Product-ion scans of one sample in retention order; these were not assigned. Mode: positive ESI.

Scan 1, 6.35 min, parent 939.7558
321.213 7
322.216 2
339.223 42
340.226 9
345.239 11
346.246 2
357.233 43
358.236 11
375.242 23
376.247 5
639.490 100
640.363 2
640.436 5
640.491 42
641.488 8
642.466 2
643.479 2
645.502 2

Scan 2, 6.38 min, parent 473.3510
121.025 5
139.113 4
166.995 5
168.039 6
217.124 7
267.161 6
285.174 18
303.185 10
315.739 5
322.139 6
322.230 100
322.728 43
323.243 8
331.239 7
354.281 6
359.215 10
377.221 5
473.347 95

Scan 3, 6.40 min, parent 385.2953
80.950 5
82.946 5
101.065 5
134.070 4
140.008 4
160.999 6
189.037 4
226.957 4
265.119 4
284.987 5
285.179 7
303.184 12
304.197 4
307.190 4
324.307 4
325.237 7
340.257 8
385.294 100

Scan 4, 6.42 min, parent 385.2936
85.102 7
143.089 7
145.101 5
161.098 9
181.089 7
222.951 7
282.867 6
283.877 6
301.172 7
307.147 8
321.188 7
325.194 5
329.179 7
339.037 6
339.234 8
368.280 9
378.838 5
385.292 100

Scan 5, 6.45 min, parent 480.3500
85.108 12
87.042 6
104.107 14
166.065 7
184.076 19
284.891 7
297.119 6
308.306 11
339.280 14
341.313 13
396.075 9
438.912 7
441.741 8
461.356 8
465.754 7
474.247 7
477.184 9
480.348 100

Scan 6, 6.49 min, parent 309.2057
181.126 10
193.967 7
221.025 5
247.247 9
249.998 10
256.023 7
275.249 12
277.178 9
285.124 5
290.114 5
307.013 7
307.216 5
307.311 8
309.206 100

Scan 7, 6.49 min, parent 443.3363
136.075 14
147.981 13
162.110 10
176.992 8
180.073 10
182.081 8
204.192 13
288.124 10
299.264 10
315.115 8
324.872 11
405.752 12
414.171 8
417.272 8
435.273 8
435.755 10
441.383 9
443.334 100

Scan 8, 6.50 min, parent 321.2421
89.061 6
101.073 7
149.126 7
151.096 6
164.046 7
176.033 6
194.888 6
219.030 6
238.954 6
279.221 4
285.159 6
287.153 6
294.026 4
302.198 5
317.208 11
319.165 10
319.222 8
321.240 100

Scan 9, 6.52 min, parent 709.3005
131.051 52
183.032 29
184.075 100
287.067 19
287.095 43
288.099 26
289.099 12
299.323 14
306.292 10
314.067 10
408.275 13
418.137 19
443.269 11
566.551 65
582.282 11
706.586 11
707.499 79
707.577 33

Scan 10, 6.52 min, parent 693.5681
125.000 9
184.077 12
254.059 7
273.909 9
283.285 10
308.303 11
311.187 9
326.304 7
337.116 7
367.214 7
395.003 7
459.201 7
489.797 12
552.541 100
553.538 48
592.985 7
690.571 7
693.559 45

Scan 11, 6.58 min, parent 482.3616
80.948 21
86.105 17
104.108 100
125.001 41
133.086 23
157.021 18
168.042 19
177.043 16
184.074 21
283.178 21
332.146 17
339.292 32
341.312 33
413.286 18
465.294 18
465.388 27
480.238 18
480.339 47

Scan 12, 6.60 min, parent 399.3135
93.069 4
118.917 5
119.087 4
124.999 3
151.970 4
159.087 4
167.086 3
175.149 3
205.128 4
241.039 3
251.163 3
283.267 3
300.166 3
341.262 3
384.344 3
393.350 3
397.252 3
399.308 100

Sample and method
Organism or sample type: Homo sapiens
Mass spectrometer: impact
Sample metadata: material: feces; clinical group: healthy; time: day 2; method: C18 reverse phase, ESI positive, Maxis Impact HD; extract: ethanol-water (9:1)
Project: Malawi Legume Study
Repository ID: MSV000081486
